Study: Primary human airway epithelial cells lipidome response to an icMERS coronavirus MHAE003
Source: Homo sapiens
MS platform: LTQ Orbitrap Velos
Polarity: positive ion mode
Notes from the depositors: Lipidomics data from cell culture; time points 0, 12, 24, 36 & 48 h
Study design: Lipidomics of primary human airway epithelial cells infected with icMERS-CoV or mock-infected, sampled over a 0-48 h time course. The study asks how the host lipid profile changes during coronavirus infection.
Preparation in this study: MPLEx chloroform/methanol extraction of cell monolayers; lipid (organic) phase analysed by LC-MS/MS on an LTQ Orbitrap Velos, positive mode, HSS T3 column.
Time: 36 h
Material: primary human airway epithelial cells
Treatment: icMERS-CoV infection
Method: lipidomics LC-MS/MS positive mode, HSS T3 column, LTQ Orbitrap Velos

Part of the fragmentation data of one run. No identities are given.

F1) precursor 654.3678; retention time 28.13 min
INTENSE, 20-100%: 196.244 637.529. MODERATE, 5-20%: 582.344 195.057 636.701 595.648 594.604 196.982. FAINT, 0-5%: 645.731 583.165 569.436 609.817.

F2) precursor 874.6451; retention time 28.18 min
INTENSE, 20-100%: 857.843 311.374 689.859. MODERATE, 5-20%: 856.838 443.450. FAINT, 0-5%: 813.877 787.783.

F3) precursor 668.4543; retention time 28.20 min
INTENSE, 20-100%: 210.250. MODERATE, 5-20%: 210.904 594.751 595.691 650.774. FAINT, 0-5%: 651.666 583.436 637.682 608.023 613.561 610.722.

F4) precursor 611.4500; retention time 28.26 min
INTENSE, 20-100%: 356.069 355.069 309.278 221.083. MODERATE, 5-20%: 199.132 213.148 299.061 285.009 149.045 300.062 416.035 239.094 286.009 222.083 281.050 282.051 401.982 240.095 419.995 415.036 490.055. FAINT, 0-5%: 418.993.

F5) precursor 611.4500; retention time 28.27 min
INTENSE, 20-100%: 594.665 356.242 355.215. MODERATE, 5-20%: 593.826 587.018 595.661. FAINT, 0-5%: 571.087 553.694 579.567 357.320 578.381 371.310.

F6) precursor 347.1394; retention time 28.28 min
INTENSE, 20-100%: 291.180 329.397. MODERATE, 5-20%: 165.184 292.142. FAINT, 0-5%: 193.240 273.206 253.291 287.311 137.118 93.076 305.248.

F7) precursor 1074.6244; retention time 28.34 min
INTENSE, 20-100%: 833.752 549.468. MODERATE, 5-20%: 1057.901 832.452 989.872 1057.070 731.616 995.379. FAINT, 0-5%: 265.304 769.804 792.176 1042.930 831.245 1012.072 792.812 665.567 692.810 1030.644 834.493 948.941 990.978 905.009.

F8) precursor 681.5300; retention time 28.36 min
INTENSE, 20-100%: 594.424 133.086 510.368. MODERATE, 5-20%: 681.534 177.111 184.073. FAINT, 0-5%: 376.257 102.068 117.091 263.174 140.138 555.352 484.794 260.131 104.932 260.976.

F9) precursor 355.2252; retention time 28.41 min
INTENSE, 20-100%: 299.344 103.097. MODERATE, 5-20%: 338.370 115.146 151.177 267.283. FAINT, 0-5%: 137.145 185.216 271.297 171.138 152.175 179.162.

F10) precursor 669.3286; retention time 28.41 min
INTENSE, 20-100%: 614.271 369.182 370.185 613.267 558.208. MODERATE, 5-20%: 557.205 227.200 181.025 669.326 301.156 313.119. FAINT, 0-5%: 302.159 245.093 314.122 283.108 228.202.

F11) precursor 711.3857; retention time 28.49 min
INTENSE, 20-100%: 595.615 653.587 596.624 693.696. MODERATE, 5-20%: 594.605 694.583 692.721 652.880 613.860 626.575 651.172 652.013. FAINT, 0-5%: 654.576 675.788 655.602 648.005 591.810 649.529 623.751 674.877 666.866 612.777.

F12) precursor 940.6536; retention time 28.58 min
INTENSE, 20-100%: 566.326 199.200 923.801. MODERATE, 5-20%: 199.825 487.459 584.329 922.750 340.113 331.345. FAINT, 0-5%: 567.329 503.427 924.562 243.301 531.533 697.646 725.741 853.847 469.515 538.391.

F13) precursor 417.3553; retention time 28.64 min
INTENSE, 20-100%: 167.113 399.443 381.449 149.044. MODERATE, 5-20%: 131.075 307.371 361.264 119.058 359.416 129.092 398.446. FAINT, 0-5%: 400.360 343.385 358.426 111.099 151.191 125.058 123.107 333.332 233.235 311.365 101.082.

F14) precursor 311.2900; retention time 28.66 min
INTENSE, 20-100%: 167.218 143.118 255.298 149.183 163.170 294.348 269.309 214.244 251.303 85.043 213.271. MODERATE, 5-20%: 223.253 83.112 185.220 135.117 138.913 167.843.

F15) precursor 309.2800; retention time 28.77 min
INTENSE, 20-100%: 123.138 151.145 125.145 253.300 179.231 83.112 169.204 249.173 99.109 85.080 267.310 197.024. MODERATE, 5-20%: 135.114 213.267 250.192.

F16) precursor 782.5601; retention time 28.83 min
INTENSE, 20-100%: 765.727 311.375. MODERATE, 5-20%: 723.730. FAINT, 0-5%: 764.652.

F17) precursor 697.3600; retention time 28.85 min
INTENSE, 20-100%: 637.303 102.128. MODERATE, 5-20%: 577.518 599.497 103.131 120.966 640.375 556.324 311.292 538.314. FAINT, 0-5%: 500.261 697.369 329.244 171.137 612.385 557.324 525.170 581.240 227.198 584.315 393.080 315.227.

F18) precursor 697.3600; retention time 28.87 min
INTENSE, 20-100%: 637.481 599.688 638.547. MODERATE, 5-20%: 640.592 594.563 679.665 639.633 678.618. FAINT, 0-5%: 641.611 595.638 538.518 654.617 680.689 577.901 598.709 612.323 626.084 653.699.

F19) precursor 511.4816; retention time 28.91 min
INTENSE, 20-100%: 493.539 494.558 451.382 438.506 455.438 427.432 255.215. MODERATE, 5-20%: 467.408 453.365 479.533 385.371 503.113 465.708 448.484 475.500 399.487 437.535 425.740 466.457 199.250 371.379 311.350.

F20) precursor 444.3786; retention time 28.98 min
INTENSE, 20-100%: 427.456 388.425 384.420 381.413 325.373 387.411 345.264. MODERATE, 5-20%: 385.423 363.666 359.345 383.302 409.457 339.655 389.422 299.337 360.281 347.385 321.765 319.170 151.028 411.724 187.185.

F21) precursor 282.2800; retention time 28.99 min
INTENSE, 20-100%: 239.270 111.103 81.069 181.053 248.098 194.963 124.165 266.325 223.256 114.117 191.244 240.295 137.175 211.189 110.056.

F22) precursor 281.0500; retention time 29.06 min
INTENSE, 20-100%: 245.288 238.264 206.265 223.108 95.113 205.121 239.220 154.984 220.188 109.083. MODERATE, 5-20%: 127.137 183.124 191.205 185.188.

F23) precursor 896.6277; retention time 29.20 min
INTENSE, 20-100%: 879.863. MODERATE, 5-20%: 878.922 459.509 487.476 503.548 689.839 531.533 809.883 331.408 811.979 359.361 711.959 243.182. FAINT, 0-5%: 877.889 798.952 208.165 653.648 681.745 725.669 837.784 810.973 836.998.

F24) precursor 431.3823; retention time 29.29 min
INTENSE, 20-100%: 244.180 228.278. MODERATE, 5-20%: 173.155 413.441 227.228 163.187 209.242 198.209 193.198 181.224 244.893 272.286 226.231 321.037. FAINT, 0-5%: 175.200 191.223 343.127 149.138 319.119 208.203 131.158 111.063.

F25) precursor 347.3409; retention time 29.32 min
INTENSE, 20-100%: 329.337 291.359 263.239. MODERATE, 5-20%: 277.263 235.216 151.156 179.169 330.299 109.101 287.286 217.224 189.221 191.238. FAINT, 0-5%: 221.265 207.142 205.131 161.108 163.186 219.162 133.151.

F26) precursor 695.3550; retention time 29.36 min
INTENSE, 20-100%: 677.662 597.662 676.803 639.571 635.823 678.669 571.789. MODERATE, 5-20%: 659.651 594.844 636.842 634.825 610.421 595.722 685.958 583.697 631.748 632.727 310.280 619.221 621.687 667.506 578.587.

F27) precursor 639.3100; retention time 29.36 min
INTENSE, 20-100%: 639.310 583.248. MODERATE, 5-20%: 582.245. FAINT, 0-5%: 581.241 450.151 451.153 449.147.

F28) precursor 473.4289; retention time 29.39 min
INTENSE, 20-100%: 417.443. MODERATE, 5-20%: 237.239 413.458 361.186 427.725 465.274 389.470 438.479 209.185. FAINT, 0-5%: 286.220 328.806 375.420 429.690 281.306 363.442 198.214 397.434 370.812 123.121 392.472 445.701 439.425.

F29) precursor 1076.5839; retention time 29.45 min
INTENSE, 20-100%: 1059.843 909.818 1041.879 759.695. MODERATE, 5-20%: 625.547 741.668 1003.826 609.523 755.744 947.752 325.320 341.415 327.324. FAINT, 0-5%: 775.771 611.635 569.500 991.808 285.273 853.736 1060.922 1040.709 703.714.

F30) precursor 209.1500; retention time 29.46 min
INTENSE, 20-100%: 149.184 192.214 167.198. MODERATE, 5-20%: 131.145 152.179 107.141 166.187 99.138. FAINT, 0-5%: 167.959 192.944 131.871 145.166 112.154 129.116 119.991.

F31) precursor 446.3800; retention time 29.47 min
INTENSE, 20-100%: 430.330 429.479. MODERATE, 5-20%: 373.300 427.856 411.494 320.377 390.438 355.399 360.715. FAINT, 0-5%: 308.346 405.283 324.107 412.370 438.058 386.413 139.140 431.885 370.359 342.341 341.131 124.881 293.268.

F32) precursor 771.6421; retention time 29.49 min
INTENSE, 20-100%: 753.722 630.851 712.862 713.813 686.651 659.657 754.676 609.752 631.770 742.375 746.013 715.668. MODERATE, 5-20%: 487.485 681.604 741.339 728.767 673.591 687.719 727.005 703.602 762.758 760.380.

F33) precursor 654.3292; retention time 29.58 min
INTENSE, 20-100%: 637.585 636.733 598.393 596.653. MODERATE, 5-20%: 569.438 609.732 594.422 582.817 610.543 591.802 618.608 580.605 542.580 645.689 601.014 638.622 566.733 467.407 578.579 503.538 635.891 455.434.

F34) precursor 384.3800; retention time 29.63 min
INTENSE, 20-100%: 367.399 103.138 175.187. MODERATE, 5-20%: 368.034 336.733 111.125. FAINT, 0-5%: 298.691 268.777 127.085 166.214 258.207 234.135 325.337 335.417.

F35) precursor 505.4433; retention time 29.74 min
INTENSE, 20-100%: 393.436 281.306. MODERATE, 5-20%: 394.063. FAINT, 0-5%: 488.501.

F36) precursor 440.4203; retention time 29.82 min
INTENSE, 20-100%: 423.494. MODERATE, 5-20%: 384.338 392.669 394.464 355.328 404.752 408.708 397.237 432.050 359.433 367.292 199.239 314.369. FAINT, 0-5%: 381.435 356.351 321.379 369.451 292.364 212.263.

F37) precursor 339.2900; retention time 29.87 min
INTENSE, 20-100%: 322.387 255.151 279.254 282.334 165.120 151.145 137.162 95.104 212.219 223.208 237.241 139.178 183.222 325.246.

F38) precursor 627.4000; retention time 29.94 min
INTENSE, 20-100%: 227.250 609.772 228.200 610.657 569.621. MODERATE, 5-20%: 608.847 229.159 542.335 567.628 564.613 571.587 551.574 514.618 507.847 591.680 589.399 581.460 568.871 475.713 595.727 615.580 543.554.

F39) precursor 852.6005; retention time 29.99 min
INTENSE, 20-100%: 835.874 835.195. MODERATE, 5-20%: 459.650 487.521 331.335 531.659 834.263. FAINT, 0-5%: 681.773 836.614 765.874 767.644 547.636 575.654 793.820 353.418 381.462 375.255 792.610 797.073 635.516 637.604.

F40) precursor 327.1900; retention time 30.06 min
INTENSE, 20-100%: 327.195 215.070. MODERATE, 5-20%: 137.023 105.033. FAINT, 0-5%: 249.148 98.984.

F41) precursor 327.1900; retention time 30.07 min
INTENSE, 20-100%: 215.063 251.026 271.281 267.329 249.237. MODERATE, 5-20%: 137.119 284.769 175.089 201.200 291.333 207.211 215.979 265.259 243.304 127.010 105.075 310.359 257.289 161.199 111.110 159.031 162.125.

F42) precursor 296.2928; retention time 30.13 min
INTENSE, 20-100%: 279.304 213.258 236.273 111.142 265.332 124.163. MODERATE, 5-20%: 141.134 284.776 165.206 208.010 288.047 128.098 110.148 206.141 225.147 95.040 264.283.

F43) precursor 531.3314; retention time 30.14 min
INTENSE, 20-100%: 475.259. MODERATE, 5-20%: 309.160 418.291 441.253 419.195 443.232. FAINT, 0-5%: 419.296 361.272 451.929 190.828 507.899 105.955 101.877 482.376 443.708 229.793.

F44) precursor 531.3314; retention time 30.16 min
INTENSE, 20-100%: 475.397. MODERATE, 5-20%: 513.561 446.386. FAINT, 0-5%: 441.491 512.593 473.564 457.513 495.330 514.475.

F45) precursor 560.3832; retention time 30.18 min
INTENSE, 20-100%: 542.622 543.609 473.449 541.713 497.497 525.542. MODERATE, 5-20%: 516.551 500.561 503.499 448.468 515.668 475.403 524.600 501.683 499.562 517.605 474.406 307.345 504.493 484.804 458.775 459.559.

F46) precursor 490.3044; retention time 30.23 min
INTENSE, 20-100%: 472.464 473.407. MODERATE, 5-20%: 427.375 455.488 434.363 378.371 471.785 432.528. FAINT, 0-5%: 445.463 430.485 377.374 399.223 433.525 405.237 454.672 371.300 446.505 416.365 481.978 403.309 402.283.

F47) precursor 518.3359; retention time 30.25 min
INTENSE, 20-100%: 417.218 473.281. MODERATE, 5-20%: 361.156.

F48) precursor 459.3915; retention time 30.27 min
INTENSE, 20-100%: 441.478 403.307 442.426. MODERATE, 5-20%: 399.445 291.314 333.382 273.300 413.759 332.376 415.436 430.269 427.260 375.226 315.297 385.463 361.344. FAINT, 0-5%: 341.290 317.359 311.246 431.520 310.256 307.176.

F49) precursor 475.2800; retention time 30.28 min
INTENSE, 20-100%: 419.224 418.221 363.161. MODERATE, 5-20%: 475.284 362.158. FAINT, 0-5%: 306.097 307.099.

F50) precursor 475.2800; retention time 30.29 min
INTENSE, 20-100%: 419.375 418.394. MODERATE, 5-20%: 458.494 417.427. FAINT, 0-5%: 457.674.

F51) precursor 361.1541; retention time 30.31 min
INTENSE, 20-100%: 305.174 343.398. MODERATE, 5-20%: 137.064 319.199 119.094 307.199 263.213 101.101. FAINT, 0-5%: 342.358 115.129 319.888.

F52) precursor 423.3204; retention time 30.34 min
INTENSE, 20-100%: 367.325 406.387 363.440 353.420. MODERATE, 5-20%: 311.355 305.312 414.903 339.274 109.129 323.204 149.183 337.986 151.118 195.139 335.417 137.178 392.420 233.296 297.268 193.228 271.226 324.403.

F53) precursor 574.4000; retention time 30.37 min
INTENSE, 20-100%: 556.620 515.510 555.628 473.537 557.535 474.445 475.478 462.509 538.714 531.555 514.593 489.487 539.524 529.559. MODERATE, 5-20%: 485.793 516.604 527.362 363.315 461.750 513.498 542.605 517.594.

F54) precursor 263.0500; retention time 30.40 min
INTENSE, 20-100%: 132.155 245.292. MODERATE, 5-20%: 179.193. FAINT, 0-5%: 244.169 221.261 193.224 109.147 135.036 149.081 246.223 220.260 163.181 167.218.

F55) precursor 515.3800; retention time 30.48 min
INTENSE, 20-100%: 497.398 498.498 459.511. MODERATE, 5-20%: 455.438 430.428 457.487 389.377 479.524 473.568 480.559 506.899 384.740 403.476 441.507 395.479 425.447 432.683 471.479 399.405 442.208. FAINT, 0-5%: 483.395 474.308.

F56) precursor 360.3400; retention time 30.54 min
INTENSE, 20-100%: 115.083 305.197 342.396. MODERATE, 5-20%: 191.238 343.354 111.078 113.147 319.283 263.176 123.143 307.360. FAINT, 0-5%: 325.314 137.156 155.166 301.188 121.114 149.196 302.305 165.171 255.239 275.232 220.270.

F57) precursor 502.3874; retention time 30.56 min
INTENSE, 20-100%: 485.460 457.464 484.551 446.437. MODERATE, 5-20%: 331.345 467.572 445.402 444.475 439.539 459.389 458.452 370.694 465.560 442.376. FAINT, 0-5%: 438.886 474.680 416.836 403.469 443.307 493.810 470.549 418.463.

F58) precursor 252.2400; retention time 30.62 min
INTENSE, 20-100%: 153.162 138.156 140.144 195.239. MODERATE, 5-20%: 155.199 113.110.

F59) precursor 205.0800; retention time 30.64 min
INTENSE, 20-100%: 149.183. MODERATE, 5-20%: 188.234 161.160 95.021 177.205 164.155 163.187 122.935 107.044 111.119 189.214 84.958. FAINT, 0-5%: 111.897 146.012 71.914.

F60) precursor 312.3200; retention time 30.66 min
INTENSE, 20-100%: 280.313 255.201 253.317 269.024 227.220. MODERATE, 5-20%: 235.077 293.681 296.123 206.259 150.118 186.094 156.878 281.296 197.242 143.109.

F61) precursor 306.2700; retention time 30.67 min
INTENSE, 20-100%: 288.337. MODERATE, 5-20%: 222.281 289.171 193.218 221.115 179.222 204.163 264.013 231.129 111.101 151.178 209.254. FAINT, 0-5%: 180.225 271.195 260.769 95.117 154.961 247.257 181.155.

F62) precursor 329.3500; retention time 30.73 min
INTENSE, 20-100%: 301.328 311.313. MODERATE, 5-20%: 98.984 299.312 273.112 195.036. FAINT, 0-5%: 97.101 203.143 283.318 285.293 111.116 174.992 300.326 189.127 231.174 323.022.

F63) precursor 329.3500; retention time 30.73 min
INTENSE, 20-100%: 302.323 312.334 273.336 251.150 135.153 255.208 272.325 177.227 139.048 187.135 231.224 181.147. MODERATE, 5-20%: 209.240 284.111 271.288 201.879 195.175 294.302 286.303 207.254 203.976.
